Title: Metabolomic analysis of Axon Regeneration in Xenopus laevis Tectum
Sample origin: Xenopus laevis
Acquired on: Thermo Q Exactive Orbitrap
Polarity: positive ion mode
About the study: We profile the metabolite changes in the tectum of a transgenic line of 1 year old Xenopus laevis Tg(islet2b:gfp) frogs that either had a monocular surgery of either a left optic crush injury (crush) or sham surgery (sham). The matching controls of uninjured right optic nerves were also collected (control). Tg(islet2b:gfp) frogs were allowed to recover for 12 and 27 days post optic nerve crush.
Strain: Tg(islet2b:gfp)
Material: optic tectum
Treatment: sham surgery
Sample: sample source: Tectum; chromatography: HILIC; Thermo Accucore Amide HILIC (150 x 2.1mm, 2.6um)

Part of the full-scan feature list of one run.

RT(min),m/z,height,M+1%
11.35,208.039,1.0e5,-
11.35,313.197,9.1e4,17
11.35,273.166,8.6e4,13
11.35,105.110,8.1e4,-
11.35,111.092,6.1e4,7
11.35,167.012,5.3e4,-
11.35,106.046,4.4e4,-
11.35,227.033,4.1e4,7
11.35,97.076,2.8e4,-
11.35,100.112,2.1e4,-
11.35,217.104,1.9e4,-
11.35,296.970,1.9e4,-
11.35,74.072,1.9e4,-
11.35,75.100,1.8e4,-
11.35,261.130,1.6e4,-
11.35,181.028,1.5e4,-
11.35,88.112,1.5e4,-
11.47,105.042,9.1e4,-
11.47,144.982,2.9e4,-
11.51,208.039,7.1e4,-
11.51,255.156,6.7e4,11
11.51,167.012,3.8e4,-
11.51,227.033,3.1e4,-
11.51,181.988,1.5e4,-
11.51,222.054,1.5e4,-
11.51,235.000,1.4e4,-
11.54,102.092,3.1e5,5
11.54,113.107,1.9e5,-
11.54,83.061,1.3e5,-
11.54,86.097,9.9e4,-
11.54,79.990,7.3e4,-
11.54,106.046,2.7e4,-
11.54,74.072,1.6e4,-
11.54,88.112,1.5e4,-
11.54,95.061,1.4e4,-
11.63,83.061,1.9e5,-
11.63,86.097,1.3e5,7
11.63,79.990,1.1e5,-
11.63,105.110,9.0e4,-
11.63,106.046,4.5e4,-
